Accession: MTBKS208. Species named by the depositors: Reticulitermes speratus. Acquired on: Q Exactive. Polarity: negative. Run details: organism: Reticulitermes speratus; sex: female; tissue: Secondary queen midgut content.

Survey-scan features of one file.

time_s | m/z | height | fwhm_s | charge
1974 | 468.8954 | 1.5e4 | 10 | -
1976 | 790.5189 | 3.5e4 | 12 | -
1976 | 771.5943 | 2.5e4 | 12 | -
1976 | 400.9086 | 2.4e4 | 63 | -
1976 | 506.2116 | 1.9e4 | 33 | -
1976 | 886.5193 | 1.9e4 | 17 | -
1976 | 521.2133 | 1.7e4 | 29 | -
1976 | 308.9069 | 1.7e4 | 51 | -
1979 | 772.4540 | 2.5e4 | 8 | -
1979 | 749.5817 | 2.4e4 | 19 | 1
1979 | 792.5280 | 2.3e4 | 26 | -
1979 | 500.8439 | 2.0e4 | 101 | 3
1979 | 424.9108 | 1.8e4 | 35 | -
1979 | 490.2413 | 1.8e4 | 17 | -
1979 | 703.2628 | 1.7e4 | 22 | -
1979 | 407.8260 | 1.4e4 | 51 | -
1981 | 562.8142 | 2.2e4 | 120 | -
1981 | 460.8555 | 1.6e4 | 11 | -
1981 | 247.8902 | 1.6e4 | 22 | -
1983 | 337.8623 | 1.5e4 | 96 | -
1985 | 849.5502 | 1.9e4 | 17 | -
1985 | 747.5177 | 1.4e4 | 8 | -
1985 | 520.7760 | 1.4e4 | 13 | -
1985 | 427.2334 | 1.4e4 | 29 | -
1987 | 736.5502 | 3.2e4 | 10 | 1
1987 | 659.3505 | 2.4e4 | 22 | -
1990 | 945.5101 | 2.6e4 | 9 | 1
1990 | 760.5133 | 1.5e4 | 30 | -
1990 | 376.8911 | 1.4e4 | 63 | -
1993 | 614.8283 | 1.7e4 | 12 | -
1995 | 248.8999 | 2.3e4 | 47 | -
1996 | 371.0046 | 2.8e4 | 10 | -
1996 | 227.8940 | 2.3e4 | 32 | -
1996 | 336.8910 | 1.3e4 | 11 | -
1999 | 438.9178 | 1.9e4 | 51 | -
2001 | 588.4756 | 2.0e4 | 9 | -
2001 | 401.8818 | 1.6e4 | 35 | -
2003 | 685.5294 | 2.8e4 | 13 | -
2003 | 854.5901 | 1.7e4 | 9 | -
2003 | 343.0450 | 1.6e4 | 29 | -
2003 | 346.9243 | 1.5e4 | 57 | -
2003 | 698.9105 | 1.5e4 | 21 | -
2005 | 1026.5179 | 3.3e4 | 9 | -
2005 | 1042.4931 | 3.0e4 | 13 | -
2005 | 496.1567 | 1.7e4 | 39 | -
2007 | 330.8989 | 1.7e4 | 120 | -
2009 | 473.8358 | 1.5e4 | 32 | -
2009 | 504.0787 | 1.4e4 | 36 | -
2012 | 447.9229 | 2.0e4 | 34 | -
2012 | 282.9136 | 1.5e4 | 36 | -
2013 | 673.5289 | 1.8e4 | 12 | -
2017 | 782.4947 | 2.9e4 | 14 | -
2017 | 568.4937 | 1.8e4 | 20 | -
2020 | 798.4690 | 2.6e4 | 29 | -
2020 | 333.9391 | 1.5e4 | 21 | -
2020 | 448.8308 | 1.4e4 | 34 | -
2021 | 588.4762 | 3.5e4 | 14 | -
2021 | 494.8267 | 2.7e4 | 212 | -
2021 | 615.4950 | 1.9e4 | 14 | -
2021 | 590.4733 | 1.6e4 | 10 | -
2021 | 770.4953 | 1.6e4 | 14 | -
2021 | 434.8930 | 1.5e4 | 13 | -
2021 | 810.5281 | 1.4e4 | 14 | -
2021 | 437.9893 | 1.4e4 | 50 | -
2024 | 492.8059 | 1.6e4 | 14 | -
2024 | 841.5695 | 1.6e4 | 22 | -
2025 | 442.8822 | 1.5e4 | 24 | -
2027 | 555.7979 | 1.8e4 | 50 | -
2031 | 496.8261 | 1.6e4 | 33 | -
2033 | 500.7842 | 1.5e4 | 15 | -
2035 | 854.5040 | 2.8e4 | 8 | -
2035 | 617.4990 | 1.7e4 | 9 | -
2037 | 840.4491 | 3.4e4 | 8 | -
2037 | 344.9786 | 2.2e4 | 22 | -
2037 | 303.9390 | 2.0e4 | 27 | -
2037 | 521.2135 | 1.8e4 | 88 | -
2037 | 315.9651 | 1.8e4 | 34 | -
2037 | 368.0048 | 1.5e4 | 14 | -
2039 | 307.8899 | 2.0e4 | 72 | -
2039 | 373.9791 | 1.6e4 | 33 | -
2039 | 249.1495 | 1.5e4 | 60 | -
2039 | 289.9378 | 1.5e4 | 37 | -
2039 | 374.0254 | 1.4e4 | 65 | -
2041 | 887.5650 | 2.8e4 | 16 | -
2047 | 702.5079 | 3.4e4 | 14 | -
2047 | 427.8565 | 2.0e4 | 17 | -
2047 | 295.0434 | 1.6e4 | 64 | -
2049 | 788.5889 | 3.0e4 | 14 | -
2049 | 442.8827 | 1.7e4 | 12 | -
2049 | 270.8910 | 1.7e4 | 55 | -
2049 | 454.8923 | 1.6e4 | 49 | -
2049 | 703.2624 | 1.5e4 | 39 | -
2049 | 308.9070 | 1.5e4 | 79 | -
2051 | 411.3838 | 1.6e4 | 13 | -
2051 | 377.8445 | 1.5e4 | 11 | -
2053 | 713.5126 | 2.3e4 | 9 | 1
2053 | 737.5210 | 2.1e4 | 29 | -
2053 | 755.5324 | 1.6e4 | 39 | -
2053 | 495.8438 | 1.4e4 | 32 | -
2055 | 335.8620 | 2.2e4 | 13 | -
